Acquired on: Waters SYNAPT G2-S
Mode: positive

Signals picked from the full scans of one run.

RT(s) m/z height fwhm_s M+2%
401 692.316 2.3e3 7 -
402 623.313 7.6e3 4 -
402 315.095 7.1e3 5 -
402 465.245 5.4e3 9 -
402 171.113 4.6e3 7 -
402 368.528 4.4e3 11 -
402 477.232 4.3e3 12 -
402 639.226 4.3e3 9 -
402 590.284 3.3e3 9 -
402 173.092 3.3e3 12 -
402 453.206 2.4e3 7 -
402 388.212 1.9e3 11 -
402 468.574 1.7e3 8 -
403 439.228 7.8e3 9 -
403 488.782 5.3e3 4 -
403 470.725 5.3e3 7 -
403 462.258 5.2e3 8 -
403 493.248 4.7e3 12 -
403 749.347 4.5e3 7 -
403 312.161 4.4e3 6 -
403 482.746 4.3e3 11 -
403 133.061 4.1e3 9 -
403 376.189 3.2e3 5 -
403 370.693 3.1e3 4 -
403 577.297 2.7e3 11 -
403 698.323 2.1e3 6 -
403 559.261 1.7e3 8 -
404 609.308 9.2e3 4 -
404 421.167 8.4e3 6 -
404 284.101 8.2e3 13 -
404 322.167 7.8e3 9 -
404 245.101 7.8e3 5 -
404 468.218 7.1e3 7 -
404 357.213 7.0e3 11 -
404 145.097 6.8e3 5 -
404 429.234 5.4e3 20 -
404 396.180 5.0e3 8 -
404 414.200 5.0e3 8 -
404 304.176 4.8e3 6 -
404 482.226 4.7e3 4 -
404 300.192 4.4e3 17 -
404 115.039 4.4e3 5 -
404 384.195 4.3e3 12 -
404 614.316 4.1e3 9 -
404 402.203 3.8e3 8 -
404 405.200 3.5e3 15 -
404 611.313 3.2e3 4 -
404 102.055 3.1e3 5 -
404 244.165 2.1e3 6 -
405 491.203 8.8e3 5 -
405 354.687 8.2e3 7 -
405 418.692 8.1e3 7 -
405 362.192 6.4e3 9 -
405 836.377 5.9e3 5 -
405 506.255 5.4e3 10 -
405 432.246 5.3e3 20 -
405 319.133 4.7e3 5 -
405 396.187 4.6e3 10 -
405 467.228 4.6e3 5 -
405 313.187 3.2e3 13 -
405 364.188 2.8e3 9 -
405 452.566 2.8e3 5 -
405 508.248 2.4e3 16 -
405 308.157 2.3e3 7 -
407 387.271 7.1e3 7 -
407 545.305 6.2e3 12 -
407 486.639 6.2e3 5 -
407 438.232 6.0e3 9 -
407 466.230 4.2e3 16 -
407 225.123 3.7e3 8 -
407 533.267 3.6e3 14 -
407 478.249 3.3e3 11 -
407 464.217 3.1e3 9 -
407 523.249 2.8e3 6 -
407 243.134 2.2e3 9 -
408 296.168 8.5e3 6 -
408 332.181 7.7e3 9 -
408 317.147 7.6e3 6 -
408 344.183 6.8e3 19 -
408 393.220 6.7e3 9 -
408 423.207 6.7e3 6 -
408 314.111 6.3e3 5 -
408 416.817 5.1e3 5 -
408 719.284 4.6e3 11 -
408 405.700 4.2e3 5 -
408 513.271 3.8e3 8 -
408 417.017 3.8e3 4 -
408 531.280 3.5e3 9 -
408 529.380 3.5e3 4 -
408 512.259 3.4e3 8 -
408 607.798 3.3e3 5 -
408 354.167 3.2e3 7 -
408 525.275 3.1e3 13 -
408 309.181 3.1e3 10 -
408 519.257 3.1e3 16 -
409 479.787 7.7e3 4 -
409 621.296 6.9e3 4 -
409 456.255 6.9e3 7 -
409 495.258 5.6e3 27 -
409 492.252 5.2e3 7 -
409 520.769 5.1e3 4 -
409 298.116 5.1e3 10 -
409 530.262 4.4e3 10 -
409 617.299 4.3e3 7 -
409 467.583 4.1e3 4 -
409 538.264 3.9e3 11 -
409 610.274 3.8e3 5 -
409 517.321 3.6e3 6 -
409 568.262 3.3e3 7 -
409 400.221 3.2e3 5 -
409 470.231 3.1e3 12 -
409 509.252 2.7e3 10 -
409 503.282 2.5e3 9 -
409 584.282 2.4e3 9 -
409 374.132 2.3e3 14 -
410 585.361 9.3e3 5 -
410 336.189 7.5e3 5 -
410 211.108 6.2e3 11 -
410 535.006 6.1e3 3 -
410 615.303 5.9e3 20 -
410 428.408 5.7e3 4 -
410 414.234 5.6e3 7 -
410 450.214 5.5e3 12 -
410 506.262 5.1e3 6 -
410 343.198 4.9e3 15 -
410 449.231 4.9e3 9 -
410 448.234 4.5e3 12 -
410 596.257 4.4e3 7 -
410 662.324 3.8e3 10 -
410 713.341 3.7e3 6 -
410 544.265 3.5e3 7 -
410 553.290 3.4e3 6 -
410 251.101 3.3e3 6 -
410 366.205 2.7e3 11 -
411 402.233 9.1e3 8 -
411 346.196 8.6e3 6 -
411 319.140 8.5e3 4 -
411 147.076 8.1e3 7 -
411 535.260 7.7e3 4 -
411 381.722 7.1e3 4 -
411 661.320 5.0e3 5 -
411 698.325 4.8e3 4 -
411 526.251 3.9e3 7 -
411 511.251 3.7e3 19 -
411 353.188 3.7e3 10 -
411 457.719 3.3e3 7 -
411 441.221 2.9e3 15 -
411 520.255 2.9e3 8 -
411 471.216 2.6e3 11 -
411 341.123 2.2e3 7 -
411 233.149 2.2e3 4 -
411 118.086 2.0e3 7 -
412 227.175 7.3e3 15 -
412 612.216 7.0e3 4 -
412 286.176 6.9e3 10 -
412 472.260 6.9e3 17 -
412 445.233 6.6e3 10 -
412 542.259 6.2e3 5 -
412 396.213 5.1e3 13 -
412 494.256 4.3e3 7 -
412 439.265 3.9e3 9 -
412 916.373 3.5e3 9 -
412 398.205 3.3e3 26 -
412 573.287 3.2e3 12 -
412 287.137 2.8e3 6 -
412 681.317 2.6e3 7 -
413 483.250 9.0e3 7 -
413 499.252 8.2e3 6 -
413 283.105 8.0e3 7 -
413 577.297 7.8e3 10 -
413 373.281 7.4e3 17 -
413 934.383 6.9e3 7 -
413 454.230 6.0e3 21 -
413 219.134 5.9e3 8 -
413 260.197 5.6e3 16 -
413 762.362 5.5e3 8 -
413 442.747 5.0e3 5 -
413 235.108 4.9e3 5 -
413 613.307 3.3e3 9 -
413 536.271 3.0e3 9 -
413 441.720 2.9e3 7 -
413 404.715 2.8e3 10 -
413 720.271 2.8e3 6 -
413 573.335 2.8e3 11 -
414 205.097 8.1e3 6 -
414 460.921 8.1e3 5 -
414 461.580 6.5e3 6 -
414 456.212 6.2e3 9 -
414 842.472 5.6e3 4 -
414 217.118 5.5e3 7 -
414 418.236 5.1e3 16 -
414 129.102 5.0e3 36 -
414 604.298 4.2e3 11 -
414 459.741 4.1e3 5 -
414 146.060 3.4e3 11 -
414 648.315 2.7e3 15 -
415 617.316 7.1e3 10 -
415 372.230 6.7e3 14 -
415 685.353 5.5e3 7 -
415 512.253 5.5e3 15 -
